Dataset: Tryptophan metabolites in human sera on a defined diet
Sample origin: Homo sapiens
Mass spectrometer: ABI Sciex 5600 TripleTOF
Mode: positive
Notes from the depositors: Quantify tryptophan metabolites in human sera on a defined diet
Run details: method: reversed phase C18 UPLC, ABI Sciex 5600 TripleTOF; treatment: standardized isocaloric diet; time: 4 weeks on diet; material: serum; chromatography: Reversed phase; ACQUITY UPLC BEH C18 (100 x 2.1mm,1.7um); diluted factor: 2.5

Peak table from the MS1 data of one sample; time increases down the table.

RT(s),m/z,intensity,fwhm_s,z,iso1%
1166,182.005,2.7e2,9,-,-
1166,125.998,2.7e2,11,-,-
1166,220.205,2.4e2,9,-,-
1166,143.971,2.2e2,9,-,-
1166,180.010,2.2e2,16,-,-
1166,153.141,2.0e2,14,-,-
1166,137.977,1.9e2,14,-,-
1166,131.979,1.9e2,7,-,-
1166,91.061,1.6e2,11,-,-
1166,88.989,1.5e2,14,-,-
1166,139.123,1.4e2,11,-,-
1166,119.097,1.3e2,14,-,-
1166,88.019,1.1e2,11,-,-
1166,192.960,1.1e2,14,-,-
1166,143.050,9.7e1,25,-,-
1166,139.999,9.6e1,9,-,-
1166,129.064,9.2e1,9,-,-
1168,113.044,3.2e1,32,-,-
1168,109.074,3.1e1,18,-,-
1168,62.986,2.0e1,18,-,-
1173,121.035,2.7e1,16,-,-
1173,135.055,2.6e1,14,-,-
1173,57.937,1.5e1,34,-,-
1175,129.077,6.3e1,9,-,-
1175,166.975,6.3e1,23,-,-
1175,184.980,5.6e1,11,-,-
1175,137.142,3.2e1,16,-,-
1178,95.960,4.2e1,16,-,-
1178,195.141,2.6e1,16,-,-
1178,149.921,1.7e1,18,-,-
1180,335.161,3.7e2,11,-,-
1180,100.963,2.9e2,9,-,-
1180,175.993,2.9e2,9,-,-
1180,208.964,2.6e2,11,-,-
1180,150.942,2.4e2,14,-,-
1180,99.955,2.0e2,9,-,-
1180,145.048,1.3e2,34,-,-
1180,132.974,1.2e2,14,-,-
1180,303.917,1.1e2,14,-,-
1180,155.018,8.2e1,14,-,-
1180,131.962,6.0e1,18,-,-
1180,107.094,2.7e1,14,-,-
1182,72.086,3.0e1,28,-,-
1182,80.998,2.5e1,18,-,-
1185,84.951,3.0e1,18,-,-
1187,70.996,4.7e1,48,-,-
1189,258.911,8.5e1,9,-,-
